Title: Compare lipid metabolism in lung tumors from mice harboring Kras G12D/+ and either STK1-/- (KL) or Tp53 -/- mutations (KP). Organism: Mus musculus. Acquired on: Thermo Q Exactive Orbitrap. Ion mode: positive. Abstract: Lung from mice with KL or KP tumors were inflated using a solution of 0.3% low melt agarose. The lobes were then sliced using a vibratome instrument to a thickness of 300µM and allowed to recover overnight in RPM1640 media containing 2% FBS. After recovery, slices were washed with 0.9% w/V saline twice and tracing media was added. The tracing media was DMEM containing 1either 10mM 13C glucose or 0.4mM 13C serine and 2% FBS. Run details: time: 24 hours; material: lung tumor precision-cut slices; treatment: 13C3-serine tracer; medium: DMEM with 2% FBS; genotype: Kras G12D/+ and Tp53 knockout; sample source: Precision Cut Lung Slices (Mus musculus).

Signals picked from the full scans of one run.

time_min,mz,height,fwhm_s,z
9.27,552.402,2.2e6,6,1
9.30,790.559,6.3e6,17,1
9.30,812.542,1.2e6,27,1
9.31,862.625,1.3e6,6,1
9.31,620.429,7.4e5,6,1
9.32,948.331,2.2e6,5,1
9.38,657.235,2.5e6,5,1
9.38,1153.721,7.7e5,5,1
9.38,927.460,6.9e5,7,2
9.39,578.418,2.1e6,5,1
9.39,905.478,1.2e6,5,2
9.40,628.434,1.1e6,5,1
9.42,526.447,7.0e5,8,1
9.44,733.549,1.0e6,5,1
9.44,619.613,1.2e6,4,1
9.47,536.371,9.0e5,6,1
9.49,772.549,9.6e5,6,1
9.50,927.536,1.3e6,5,1
9.50,949.518,7.7e5,6,1
9.51,788.544,3.8e6,6,1
9.54,826.507,1.3e6,5,1
9.59,592.460,8.6e5,5,1
9.61,925.520,2.2e6,5,1
9.61,947.502,8.5e5,5,1
9.61,558.451,7.6e5,6,1
9.67,604.433,3.1e6,6,1
9.68,823.657,6.7e6,4,1
9.68,1073.924,2.0e6,5,1
9.68,825.694,1.4e6,42,1
9.69,849.694,2.1e6,70,1
9.70,622.444,6.0e6,5,1
9.70,974.728,9.5e5,57,-
9.70,744.517,9.3e5,9,1
9.71,826.507,1.5e6,6,1
9.71,536.407,7.2e5,6,1
9.73,860.513,9.4e5,6,1
9.74,562.387,1.4e6,6,1
9.75,538.423,8.5e5,6,1
9.77,562.450,8.4e5,5,1
9.78,814.560,1.0e6,38,1
